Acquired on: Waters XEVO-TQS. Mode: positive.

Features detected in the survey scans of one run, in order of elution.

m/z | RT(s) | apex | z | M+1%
289.699 | 1095 | 8.1e6 | - | -
347.112 | 1095 | 8.1e6 | - | -
289.827 | 1095 | 7.1e6 | - | -
414.701 | 1095 | 6.6e6 | - | -
416.685 | 1095 | 6.5e6 | - | -
230.750 | 1095 | 6.2e6 | - | -
126.998 | 1095 | 6.1e6 | - | -
415.149 | 1095 | 5.8e6 | - | -
434.607 | 1095 | 5.7e6 | - | -
263.009 | 1095 | 5.5e6 | - | -
272.098 | 1098 | 7.2e6 | - | -
260.705 | 1098 | 6.5e6 | - | -
119.830 | 1098 | 6.4e6 | - | -
364.329 | 1098 | 6.2e6 | - | -
313.893 | 1098 | 6.2e6 | - | -
275.746 | 1098 | 6.2e6 | - | -
280.802 | 1098 | 6.2e6 | - | -
224.094 | 1098 | 6.1e6 | - | -
272.034 | 1098 | 6.0e6 | - | -
336.487 | 1098 | 5.9e6 | - | -
347.816 | 1098 | 5.9e6 | - | -
348.136 | 1098 | 5.9e6 | - | -
274.466 | 1102 | 8.3e6 | - | -
181.595 | 1102 | 6.4e6 | - | -
261.217 | 1102 | 6.3e6 | - | -
271.906 | 1102 | 6.2e6 | - | -
184.667 | 1102 | 6.2e6 | - | -
125.142 | 1102 | 6.1e6 | - | -
225.502 | 1102 | 6.0e6 | - | -
314.213 | 1102 | 5.6e6 | - | -
329.062 | 1102 | 5.3e6 | - | -
185.179 | 1105 | 7.8e6 | - | -
275.810 | 1105 | 6.5e6 | - | -
414.893 | 1105 | 6.4e6 | - | -
318.822 | 1105 | 6.4e6 | - | -
408.173 | 1105 | 6.2e6 | - | -
271.970 | 1105 | 6.1e6 | - | -
329.958 | 1105 | 5.8e6 | - | -
295.204 | 1105 | 5.8e6 | - | -
262.817 | 1105 | 5.5e6 | - | -
294.628 | 1105 | 5.5e6 | - | -
279.970 | 1105 | 5.5e6 | - | -
286.627 | 1105 | 4.9e6 | - | -
276.002 | 1108 | 5.7e6 | - | -
314.533 | 1108 | 5.5e6 | - | -
127.062 | 1108 | 5.4e6 | - | -
166.873 | 1108 | 4.9e6 | - | -
261.025 | 1111 | 8.4e6 | - | -
294.692 | 1111 | 7.4e6 | - | -
261.089 | 1111 | 7.3e6 | - | -
154.584 | 1111 | 6.5e6 | - | -
346.536 | 1114 | 7.2e6 | - | -
279.074 | 1114 | 6.8e6 | - | -
346.600 | 1114 | 6.3e6 | - | -
286.819 | 1114 | 5.7e6 | - | -
154.008 | 1117 | 7.1e6 | - | -
119.766 | 1117 | 6.8e6 | - | -
118.293 | 1117 | 6.6e6 | - | -
191.195 | 1117 | 6.5e6 | - | -
149.272 | 1117 | 5.8e6 | - | -
286.883 | 1117 | 5.6e6 | - | -
303.076 | 1117 | 5.5e6 | - | -
278.626 | 1117 | 5.4e6 | - | -
311.461 | 1120 | 7.5e6 | - | -
294.756 | 1120 | 7.3e6 | - | -
314.085 | 1120 | 7.1e6 | - | -
328.998 | 1120 | 6.9e6 | - | -
120.086 | 1120 | 6.6e6 | - | -
120.150 | 1120 | 6.2e6 | - | -
416.877 | 1120 | 5.8e6 | - | -
271.778 | 1120 | 5.6e6 | - | -
154.072 | 1124 | 6.7e6 | - | -
224.030 | 1124 | 5.5e6 | - | -
184.603 | 1124 | 5.5e6 | - | -
349.544 | 1124 | 5.0e6 | - | -
264.865 | 1124 | 5.0e6 | - | -
179.034 | 1127 | 5.6e6 | - | -
328.870 | 1127 | 5.5e6 | - | -
248.032 | 1127 | 5.5e6 | - | -
286.947 | 1127 | 5.1e6 | - | -
314.149 | 1130 | 6.6e6 | - | -
302.820 | 1130 | 6.1e6 | - | -
310.117 | 1130 | 5.3e6 | - | -
271.842 | 1130 | 5.3e6 | - | -
289.699 | 1133 | 5.8e6 | - | -
415.085 | 1133 | 5.8e6 | - | -
276.066 | 1133 | 4.3e6 | - | -
278.114 | 1136 | 6.9e6 | - | -
348.008 | 1136 | 6.9e6 | - | -
190.683 | 1136 | 6.3e6 | - | -
178.970 | 1136 | 5.9e6 | - | -
278.178 | 1136 | 5.8e6 | - | -
313.317 | 1136 | 5.7e6 | - | -
279.138 | 1136 | 5.1e6 | - | -
301.924 | 1136 | 5.1e6 | - | -
302.948 | 1136 | 4.9e6 | - | -
315.109 | 1136 | 4.9e6 | - | -
314.213 | 1139 | 5.8e6 | - | -
361.641 | 1139 | 5.4e6 | - | -
290.147 | 1139 | 5.4e6 | - | -
417.197 | 1139 | 5.4e6 | - | -
119.958 | 1143 | 6.6e6 | - | -
331.239 | 1143 | 5.5e6 | - | -
280.930 | 1143 | 4.8e6 | - | -
280.034 | 1143 | 4.8e6 | - | -
313.957 | 1146 | 7.0e6 | - | -
223.966 | 1146 | 6.8e6 | - | -
277.730 | 1146 | 5.0e6 | - | -
337.703 | 1146 | 4.8e6 | - | -
350.824 | 1146 | 4.8e6 | - | -
184.859 | 1149 | 7.1e6 | - | -
127.062 | 1149 | 6.5e6 | - | -
374.826 | 1149 | 5.6e6 | - | -
375.210 | 1152 | 5.1e6 | - | -
262.817 | 1152 | 4.6e6 | - | -
303.524 | 1152 | 4.4e6 | - | -
126.870 | 1155 | 4.9e6 | - | -
225.502 | 1158 | 6.3e6 | - | -
155.288 | 1158 | 5.1e6 | - | -
138.135 | 1158 | 5.1e6 | - | -
271.970 | 1158 | 4.6e6 | - | -
223.838 | 1158 | 4.4e6 | - | -
348.136 | 1162 | 5.6e6 | - | -
315.173 | 1162 | 5.4e6 | - | -
272.802 | 1162 | 4.6e6 | - | -
166.873 | 1162 | 4.5e6 | - | -
120.150 | 1165 | 5.4e6 | - | -
118.293 | 1165 | 5.1e6 | - | -
277.730 | 1168 | 5.1e6 | - | -
352.104 | 1168 | 4.5e6 | - | -
165.849 | 1168 | 4.2e6 | - | -
361.769 | 1168 | 4.1e6 | - | -
190.747 | 1171 | 5.5e6 | - | -
272.930 | 1171 | 4.6e6 | - | -
278.050 | 1171 | 4.5e6 | - | -
280.738 | 1171 | 4.4e6 | - | -
302.052 | 1171 | 4.3e6 | - | -
361.705 | 1174 | 5.5e6 | - | -
227.166 | 1174 | 5.5e6 | - | -
435.055 | 1174 | 4.5e6 | - | -
367.849 | 1174 | 4.2e6 | - | -
358.697 | 1177 | 5.7e6 | - | -
271.778 | 1177 | 5.3e6 | - | -
226.398 | 1177 | 5.1e6 | - | -
330.534 | 1177 | 5.0e6 | - | -
261.025 | 1177 | 5.0e6 | - | -
148.568 | 1181 | 6.1e6 | - | -
154.584 | 1181 | 5.1e6 | - | -
119.830 | 1181 | 4.9e6 | - | -
248.032 | 1181 | 4.9e6 | - | -
170.970 | 1181 | 4.8e6 | - | -
178.714 | 1181 | 4.7e6 | - | -
362.025 | 1181 | 4.7e6 | - | -
120.022 | 1184 | 7.5e6 | - | -
246.752 | 1184 | 7.5e6 | - | -
127.126 | 1184 | 5.6e6 | - | -
271.842 | 1184 | 3.8e6 | - | -
289.827 | 1187 | 5.1e6 | - | -
347.752 | 1187 | 5.0e6 | - | -
434.799 | 1187 | 4.9e6 | - | -
402.220 | 1187 | 4.8e6 | - | -
261.153 | 1190 | 5.1e6 | - | -
280.034 | 1190 | 4.6e6 | - | -
226.910 | 1193 | 5.7e6 | - | -
179.034 | 1193 | 5.1e6 | - | -
178.842 | 1193 | 5.0e6 | - | -
166.105 | 1196 | 5.9e6 | - | -
334.567 | 1196 | 5.8e6 | - | -
361.833 | 1196 | 5.4e6 | - | -
349.544 | 1196 | 5.3e6 | - | -
330.598 | 1196 | 5.1e6 | - | -
124.630 | 1196 | 5.1e6 | - | -
166.169 | 1196 | 4.7e6 | - | -
225.502 | 1200 | 6.0e6 | - | -
347.816 | 1200 | 5.8e6 | - | -
347.880 | 1200 | 5.8e6 | - | -
151.896 | 1200 | 5.3e6 | - | -
361.961 | 1200 | 5.2e6 | - | -
348.136 | 1200 | 5.2e6 | - | -
224.094 | 1200 | 5.1e6 | - | -
277.986 | 1200 | 4.7e6 | - | -
368.169 | 1200 | 4.2e6 | - | -
279.842 | 1203 | 5.8e6 | - | -
346.600 | 1203 | 5.8e6 | - | -
375.018 | 1203 | 5.5e6 | - | -
414.765 | 1203 | 4.3e6 | - | -
294.628 | 1203 | 4.1e6 | - | -
227.038 | 1206 | 5.4e6 | - | -
118.293 | 1209 | 5.3e6 | - | -
358.953 | 1209 | 5.2e6 | - | -
290.211 | 1209 | 5.0e6 | - | -
368.041 | 1209 | 4.4e6 | - | -
358.633 | 1209 | 3.9e6 | - | -
305.508 | 1212 | 6.7e6 | - | -
127.190 | 1212 | 4.7e6 | - | -
361.641 | 1215 | 6.8e6 | - | -
123.542 | 1215 | 5.2e6 | - | -
302.884 | 1215 | 4.9e6 | - | -
275.938 | 1215 | 4.9e6 | - | -
352.040 | 1215 | 4.7e6 | - | -
